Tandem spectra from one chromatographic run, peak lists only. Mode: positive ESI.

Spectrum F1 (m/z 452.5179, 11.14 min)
strong (>30%): 452.5146
medium (5-30%): 146.9156 182.8882 187.0458 226.2502 226.9446 263.0862 310.3481 315.1597 323.1381 350.2262 366.1358 382.0953 386.9816 387.1657 393.2043 419.2550 449.1956 450.2114 450.2444 450.3190 450.5038

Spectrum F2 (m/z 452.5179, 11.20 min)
strong (>30%): 452.5185
medium (5-30%): 114.0611 169.1916 173.1128 219.1373 226.2532 226.9485 227.2454 228.2666 272.9727 365.1249 382.3925 385.2193 395.2131 407.3128 407.3409 413.3319 421.2313 449.2255 449.4756 450.2722 450.3034

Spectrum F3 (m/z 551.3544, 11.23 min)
strong (>30%): 551.3545
medium (5-30%): 105.0772 119.0845 127.0384 154.0616 158.9616 183.1158 189.1696 244.2198 254.2854 263.1735 265.9770 271.1426 282.3136 336.2377 338.3869 407.3235 453.9695 468.2994 472.2789 472.3654 481.2043 481.2610 492.5505 495.2903 502.5767 525.3176 549.2924

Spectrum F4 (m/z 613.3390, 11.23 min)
strong (>30%): 355.0688 613.3394
medium (5-30%): 136.1142 149.0462 156.0641 167.0697 199.1301 209.0122 226.9514 245.1008 267.0000 267.9965 281.0480 283.2776 283.3146 285.0052 293.2148 331.1876 356.0656 363.2778 400.9822 403.0089 418.9863 515.5450 521.5956 575.4327 610.3439 611.3384

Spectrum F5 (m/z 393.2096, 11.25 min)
strong (>30%): 393.2086
medium (5-30%): 158.9664 226.9519 391.1910
weak (<5%): 149.0294 156.9855 162.1316 257.0781 326.0646 334.1573 362.6828 391.2412

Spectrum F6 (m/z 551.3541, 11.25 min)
strong (>30%): 551.3528
medium (5-30%): 109.9494 135.0729 158.9667 178.1156 179.0837 188.1064 207.1263 215.1891 264.1691 265.9740 279.2256 282.3223 329.2349 333.2520 336.2562 343.2446 345.2128 404.9414 414.2661 425.8999 472.3768 481.2611 483.2681 492.5461 508.2821 549.2734 549.6033

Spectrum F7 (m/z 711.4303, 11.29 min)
strong (>30%): 709.6005 711.4305
medium (5-30%): 149.1270 158.9672 165.0084 173.0736 216.9275 226.9537 227.0536 227.2021 236.9846 252.8775 288.1127 297.2444 315.1540 367.2847 439.1379 439.1921 469.3399 472.8995 512.1769 551.3467 575.8680 584.8772 639.3893 640.4113 709.3954 709.5048

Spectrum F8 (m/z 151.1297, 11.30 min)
strong (>30%): 121.0866 134.0951 135.1037
medium (5-30%): 93.0700 106.0635 118.9741 120.0856 122.0944 134.1319 136.1059 138.1119 151.1322

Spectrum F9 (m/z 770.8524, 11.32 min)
strong (>30%): 226.9503 430.9162 634.8777
medium (5-30%): 108.0792 158.9618 175.1005 252.8801 255.1195 265.9585 294.9394 315.1886 353.2505 362.9258 365.0522 366.0149 421.2307 429.8484 430.7154 456.8415 481.4982 494.5581 498.9067 522.5925 566.8887 568.9005 702.8596 766.1613 767.5123

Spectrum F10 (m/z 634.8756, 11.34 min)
strong (>30%): 226.9505 362.9269 430.9117
medium (5-30%): 129.9808 158.9640 191.1076 218.9250 246.1963 265.9585 287.1502 333.9468 353.3555 363.9344 498.9048 500.9061 527.3307 552.8563 569.3112 571.3036 591.8667 619.4360 631.1073 631.3761 631.4412 632.1230 632.8726 633.1132 633.3406

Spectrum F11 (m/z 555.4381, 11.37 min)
strong (>30%): 327.2265 555.4360
medium (5-30%): 119.0847 191.1432 198.1374 216.9227 218.9160 225.1586 226.9511 243.2103 254.1990 254.2848 320.8673 322.2807 333.1069 420.8858 435.8855 461.3745 470.2403 480.5149 493.5696 506.5653 552.3603 552.4519 552.6009 553.3369 553.4427 553.6168

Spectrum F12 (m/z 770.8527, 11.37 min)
strong (>30%): 158.9636 226.9508 227.9546 362.9266 430.9114 498.8936
medium (5-30%): 129.9875 135.0923 216.9270 251.0287 265.9663 271.0815 287.1432 293.8973 297.0687 320.8638 366.9520 416.3146 441.7599 488.0140 558.3070 566.8871 601.1895 634.8709 701.4212 724.8808 767.5257 770.8457

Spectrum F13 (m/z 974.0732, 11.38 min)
strong (>30%): 226.9514 494.5646 495.5652
medium (5-30%): 129.9897 158.9603 197.9722 228.9554 294.9346 306.7270 362.9275 430.9190 438.4950 494.6756 498.9021 522.5978 523.5998 556.4387 566.8862 586.8075 631.2659 668.4417 702.8725 703.0087 770.8528 771.8458 771.9288 840.1379 927.2310

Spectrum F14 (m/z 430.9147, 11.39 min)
strong (>30%): 226.9514 429.3179
medium (5-30%): 127.1483 133.0847 150.1270 158.9628 159.9820 221.1387 227.9579 228.9581 241.1565 294.2177 309.2658 320.8598 339.3835 362.9189 364.0635 375.2058 408.9842 415.2521 428.2234 428.2980 428.3758 429.1591 429.2681
weak (<5%): 416.2565

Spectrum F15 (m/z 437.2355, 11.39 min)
strong (>30%): 437.2340
medium (5-30%): 134.9996 214.2567 215.0488 252.8718 265.9576 301.1644 316.8651 320.8721 371.1617 434.2834
weak (<5%): 142.9384 186.2221 227.2057 240.2703 275.1630 305.1461 368.9864 369.1623 370.9962 384.7495 435.1809 435.2160 435.2909

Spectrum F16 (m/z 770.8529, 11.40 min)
strong (>30%): 158.9632 226.9489 430.9110
medium (5-30%): 123.1386 176.9963 197.9747 265.9576 271.1532 296.9208 299.1886 362.9287 392.9519 397.8316 428.8949 454.5294 469.9297 470.0109 476.1363 494.5623 498.8996 500.8916 500.9228 566.8880 640.4340 701.4835 755.6466 767.5820 768.5406

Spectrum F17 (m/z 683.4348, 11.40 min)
strong (>30%): 683.4327
medium (5-30%): 221.0825 226.9508 429.0875 430.0892 613.3262 652.5080
weak (<5%): 133.0847 158.9625 185.9831 222.0720 243.8281 259.0313 278.9927 281.0643 299.1714 300.9849 318.8700 333.2009 339.3322 343.0231 388.8595 419.2186 481.2441 544.9282 589.4613 619.4064 681.5764

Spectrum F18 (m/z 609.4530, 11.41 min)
strong (>30%): 609.4526
medium (5-30%): 341.2099 607.4692
weak (<5%): 130.1598 200.9524 226.9497 265.9669 269.9551 282.3219 305.1705 325.0697 336.9200 337.9772 342.2162 343.2051 355.0652 356.0670 358.1447 373.3500 469.9198 472.9139 522.6282 541.8802 586.8117 606.4229 606.6304 606.9240 607.3778

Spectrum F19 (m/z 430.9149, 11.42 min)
strong (>30%): 226.9504
medium (5-30%): 90.9869 120.9881 158.9605 169.1937 184.8883 219.0690 227.9575 245.0760 261.1216 265.9609 296.9895 315.8634 362.9275 400.7309 415.2466 428.2070 428.3718 429.2038 429.2701 429.3173
weak (<5%): 166.0911 294.9361 429.3873

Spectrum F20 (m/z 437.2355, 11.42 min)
strong (>30%): 437.2350
medium (5-30%): 129.9987 184.9126 252.8703 299.9362 304.9817 434.2946
weak (<5%): 184.8839 193.0823 280.0776 286.3173 301.1680 320.8565 333.8080 337.2312 353.1229 359.2152 370.3909 371.1514 388.8479 391.1905 435.1042 435.2136 435.2913

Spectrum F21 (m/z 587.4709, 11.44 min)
strong (>30%): 104.9994 373.2400 587.4693
medium (5-30%): 49.0180 108.0784 113.1319 123.0107 123.1279 133.0392 177.0205 205.0836 207.0894 213.2220 270.2501 283.3218 301.2207 319.2274 320.2310 374.2392 391.2521 416.2420 417.3513 455.3117 485.2881 571.4578 573.3911 585.3007 585.9021

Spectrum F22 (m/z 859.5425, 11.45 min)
strong (>30%): 226.9508 859.5386
medium (5-30%): 127.1419 133.0828 158.9695 189.0880 265.9678 271.0786 283.0270 341.2126 343.0572 359.8815 382.4064 383.4105 438.5036 441.2904 443.2928 452.9027 456.8376 498.8992 517.8265 533.2110 577.3726 609.4572 624.8323 692.8430 761.6128 795.7108

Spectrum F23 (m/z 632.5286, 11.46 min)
strong (>30%): 587.4708 588.4736
medium (5-30%): 226.9504 301.2203 319.2276 362.9250 373.2411 430.9152 589.4766
weak (<5%): 105.0007 106.0078 111.1151 113.1277 150.1319 158.9633 195.2108 196.2065 294.9408 302.2202 374.2477 391.2477 431.9270 499.9114 569.4507 590.4706 591.4625 593.4803 629.4003

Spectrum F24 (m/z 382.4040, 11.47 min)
strong (>30%): 382.4040
medium (5-30%): 215.0552 259.1025 295.1067 315.1041 340.8747 343.1383

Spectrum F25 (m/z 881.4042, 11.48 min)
strong (>30%): 226.9508 609.4497 610.4540
medium (5-30%): 149.1293 158.9608 180.9881 195.1041 217.1008 265.9641 270.9780 292.2655 315.1111 322.0953 341.2150 342.2144 344.2046 362.9640 383.4087 415.3167 430.9250 469.9323 476.2244 499.4863 605.9092 607.4921 610.5324 611.4617 757.4058

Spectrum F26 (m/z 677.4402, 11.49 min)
strong (>30%): 609.4504 610.4550
medium (5-30%): 341.2104 342.2171 611.4522
weak (<5%): 94.0671 95.0677 135.0020 271.2125 292.2359 333.9537 337.1839 340.2029 343.2162 441.3416 469.9442 470.9352 509.2249 545.4214 563.0997 588.4959 607.4730 610.3004 610.5791 612.4410 635.4430 674.7184 675.4655

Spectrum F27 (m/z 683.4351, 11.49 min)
strong (>30%): 683.4356
medium (5-30%): 77.0518 104.9957 158.9618 226.9546 241.0980 266.9877 283.3213 297.2470 299.0547 310.9134 341.2123 343.0089 382.1232 427.3058 495.2555 495.5656 546.4724 611.4551 612.4488 612.4914 613.3345 614.3392 637.0997 664.4390 681.1286 681.3495 681.4175

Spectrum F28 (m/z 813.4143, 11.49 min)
strong (>30%): 226.9509 341.2108 609.4507 610.4489
medium (5-30%): 105.0018 139.0487 158.9606 166.0655 197.9711 226.9931 227.1579 227.9558 229.1073 229.1464 230.1524 292.2413 339.9415 342.2134 343.2065 430.9082 494.5382 499.9260 527.5494 609.1700 612.4459 751.5933 791.5269 810.5640

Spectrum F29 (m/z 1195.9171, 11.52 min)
strong (>30%): 609.4534 610.4542
medium (5-30%): 341.2108 342.2121 611.4542 1195.9000
weak (<5%): 158.9594 177.0178 226.9486 265.9550 325.1779 342.7733 343.2061 382.2287 401.9438 469.9343 537.9088 557.3720 595.7077 605.9024 607.4945 609.5905 610.7584 702.7507 770.8956 859.8378 874.7136 1131.0398

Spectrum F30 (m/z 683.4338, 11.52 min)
strong (>30%): 683.4337
medium (5-30%): 158.9669 213.1127 227.9568 228.1461 587.4831 611.4581 612.4615 613.3458 636.5529 681.4086
weak (<5%): 94.0575 95.0523 97.0732 159.0899 193.0826 200.9518 214.1542 265.1700 294.2422 565.8145 610.4731 617.7381 619.5202 665.4661 679.4682 680.4283 680.4698

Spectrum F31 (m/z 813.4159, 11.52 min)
strong (>30%): 226.9503 341.2123 609.4482 610.4547
medium (5-30%): 129.9842 158.9650 229.0658 229.1061 231.0804 247.0516 259.1248 265.9625 305.2406 342.2103 362.9335 469.9300 472.8895 497.3622 501.9801 566.8802 598.5674 610.2253 611.0781 806.9220 810.5121 810.5600 811.4683 811.8141

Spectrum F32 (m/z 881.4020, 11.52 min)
strong (>30%): 341.2101 609.4504 610.4556
medium (5-30%): 156.9857 158.9605 190.9040 226.9483 227.9538 253.8845 265.9655 291.2295 293.2393 298.2192 339.8354 342.2168 343.2178 430.9123 470.9358 494.5674 566.8708 587.2998 673.8734 815.5150 816.5504 869.4650 877.5531 877.5944 879.5958

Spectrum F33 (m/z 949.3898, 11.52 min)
strong (>30%): 158.9637 226.9517 362.9231
medium (5-30%): 135.8963 175.1401 189.0797 227.9568 265.9549 266.9750 294.9418 341.2125 342.2147 343.1971 346.2198 363.9276 452.4987 484.3851 494.5720 522.6015 523.6078 609.4505 610.4543 637.5174 813.4183 814.4219 882.9738 908.3235 947.5897

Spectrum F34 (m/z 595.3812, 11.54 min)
strong (>30%): 595.3796
medium (5-30%): 127.0363 189.0851 214.1191 215.0866 217.1087 226.9527 229.1481 252.8743 291.2419 294.9320 392.8657 464.7965 509.2835 525.2825 526.2842 538.5981 581.3433 593.3492 593.6437
weak (<5%): 232.1254 274.1606 320.8489 376.1167 458.9452 527.3120 576.5020 592.4623

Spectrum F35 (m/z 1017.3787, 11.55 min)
strong (>30%): 226.9495 430.9117
medium (5-30%): 158.9617 213.1387 227.9635 243.9403 291.2216 294.9344 362.8915 362.9276 369.1513 372.1554 431.9075 434.2875 436.0933 469.9395 521.5782 537.4423 540.9130 609.2734 609.4547 610.4462 627.3765 667.2896 673.8763 817.8243 881.3946 882.8904

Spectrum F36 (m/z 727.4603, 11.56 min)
strong (>30%): 727.4579
medium (5-30%): 123.1166 136.1103 137.1074 140.0503 141.0507 153.0505 173.0809 200.1032 226.9492 251.2052 252.8793 270.9699 313.2198 345.2498 349.1734 383.0769 456.8687 468.2783 494.5587 592.8369 625.3985 641.3264 658.3689 685.4418 725.0090 725.3965 725.4377

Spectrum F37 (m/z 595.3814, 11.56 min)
strong (>30%): 595.3793
medium (5-30%): 91.0646 109.0684 141.0436 178.9905 184.8938 189.0789 201.1058 217.1027 226.9505 227.1219 239.1919 265.9772 321.0490 327.9757 340.3562 362.9233 430.9075 459.2263 468.3085 494.5716 516.4971 525.2817 531.2173 538.5952 548.2789 592.6578 593.3186

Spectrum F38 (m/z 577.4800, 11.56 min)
strong (>30%): 577.4765
medium (5-30%): 90.9716 122.0941 125.0988 140.1422 185.0806 209.1563 227.1927 228.2000 237.1831 241.1938 254.2822 255.2814 259.1917 259.2398 265.9675 305.2453 327.2202 407.1793 421.2671 440.9569 442.2618 532.6232 536.5723 574.5408 575.3659 575.4612 575.5140

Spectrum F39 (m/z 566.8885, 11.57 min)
strong (>30%): 158.9640 226.9504 294.9359 362.9241 430.9093
medium (5-30%): 158.9843 171.0602 179.9691 199.9822 221.9654 228.2022 239.1457 254.3093 265.9967 284.2881 287.1194 367.0585 472.0242 479.5432 498.9083 501.0256 521.4642 547.3398 552.4157 554.0542 563.4728 564.6143 565.3643

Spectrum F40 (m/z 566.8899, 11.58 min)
strong (>30%): 226.9502 294.9353 362.9237 430.9102
medium (5-30%): 131.0834 158.9628 184.8901 194.1874 198.1401 220.1279 227.9505 229.0877 253.0698 265.9584 268.2966 287.1431 324.9478 414.9875 464.5174 478.5413 498.9080 530.5295 536.5852 563.0193 563.8318 564.3533 565.1639 565.2764

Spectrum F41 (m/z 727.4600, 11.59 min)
strong (>30%): 727.4592
medium (5-30%): 136.1127 158.9637 200.9572 232.0221 243.9464 253.1426 294.9626 301.1440 311.2433 354.2384 384.1996 389.8416 452.1567 455.1623 456.8327 519.3984 523.6299 524.8076 587.4388 634.8710 657.3881 659.3389 685.4285 686.4405 724.4707 725.5045 725.6736

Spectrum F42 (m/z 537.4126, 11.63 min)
strong (>30%): 537.4119
medium (5-30%): 226.9489 265.9632 494.5263
weak (<5%): 119.0826 129.9840 188.1176 254.2811 264.9626 270.3154 282.3095 333.9552 384.2118 400.8950 404.9420 411.2341 423.9558 427.2850 430.9097 458.9489 478.5272 492.5427 495.5307 534.5273 535.2483 535.3245 535.3981 535.5675

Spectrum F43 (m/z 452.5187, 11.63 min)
strong (>30%): 452.5184
weak (<5%): 121.0278 166.0529 221.0564 228.2626 287.0086 291.1606 349.1851 373.2200 385.2268 393.1541 436.5011 449.2077 449.2504 449.2925 450.2465 450.4745

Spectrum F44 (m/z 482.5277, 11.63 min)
strong (>30%): 480.5080 482.5284
medium (5-30%): 129.9875 141.1668 147.9963 158.9619 210.0354 223.2486 226.2586 252.2761 254.2842 256.2614 268.9624 281.9364 286.3144 310.3104 349.1841 364.3909 393.2606 396.4086 441.2949 442.2986 443.3034 446.7901 464.9728 473.8600 480.1629 480.7955

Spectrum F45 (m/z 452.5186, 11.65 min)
strong (>30%): 452.5170
weak (<5%): 111.1210 119.0736 124.0923 168.0616 175.0133 228.2659 257.2980 262.0768 275.1266 287.8278 313.1772 315.1244 371.1764 385.1868 385.2415 393.2034 403.1847 414.3144 419.2470 436.3712 449.2957 450.1905 450.2265 450.3594 450.8706

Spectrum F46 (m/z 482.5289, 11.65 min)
strong (>30%): 441.2966 480.5144 482.5282
medium (5-30%): 107.9715 127.0339 138.1395 152.1063 175.0949 227.2626 254.2788 256.2747 257.2629 258.2727 258.2951 265.9575 282.3142 311.2009 346.2523 382.3328 411.2412 417.1347 419.3734 420.3562 436.2423 442.2979 464.5109 479.2290 480.4410

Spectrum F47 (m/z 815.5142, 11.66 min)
strong (>30%): 815.5151
medium (5-30%): 200.9485 202.9567 226.9506 265.9615 287.0787 294.9418 301.2093 319.1330 362.9241 363.9343 375.0169 386.2344 388.8516 406.9661 455.3105 543.7905 610.4766 612.9477 660.8314 709.5982 728.8235 749.4986 782.6144 784.5254 812.5212 813.5938 813.8266

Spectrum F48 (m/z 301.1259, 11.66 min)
strong (>30%): 301.1256
medium (5-30%): 132.9929 137.0609 145.1048 151.9640 157.0427 180.1772 211.1209 239.1394 240.2240 252.8662 299.1440 299.1763 299.2186

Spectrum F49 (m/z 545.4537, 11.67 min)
strong (>30%): 545.4510
medium (5-30%): 124.0878 129.9872 134.9995 149.0924 163.9484 177.1048 226.9523 243.9398 252.9555 261.1400 270.9780 319.1293 319.2218 321.8479 331.1766 343.2073 359.2338 362.9310 377.2478 481.2607 503.4978 510.7928 542.4537 543.3859 543.4456 543.5073 543.5536

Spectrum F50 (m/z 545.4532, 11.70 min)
strong (>30%): 481.2546 543.4319 545.4539
medium (5-30%): 140.1445 164.9823 226.1840 226.9479 243.9461 270.2888 292.2378 309.9875 337.1947 347.2422 363.8625 371.1701 403.2530 414.3026 459.2690 463.7884 467.8907 470.3392 501.4667 503.2510 503.4118 510.8384 529.3794 529.5214 543.2930

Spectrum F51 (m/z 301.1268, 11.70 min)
strong (>30%): 301.1248
medium (5-30%): 133.1399 165.0079 184.8856 231.0893 231.1649 240.0977 296.1053 299.2013

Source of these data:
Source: Cyanobacteria
Mass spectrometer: maXis
Preparation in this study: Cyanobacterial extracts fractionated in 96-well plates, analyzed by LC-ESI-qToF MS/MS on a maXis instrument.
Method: LC-ESI-qToF MS/MS, maXis
Study: Cyanobacteria
Accession: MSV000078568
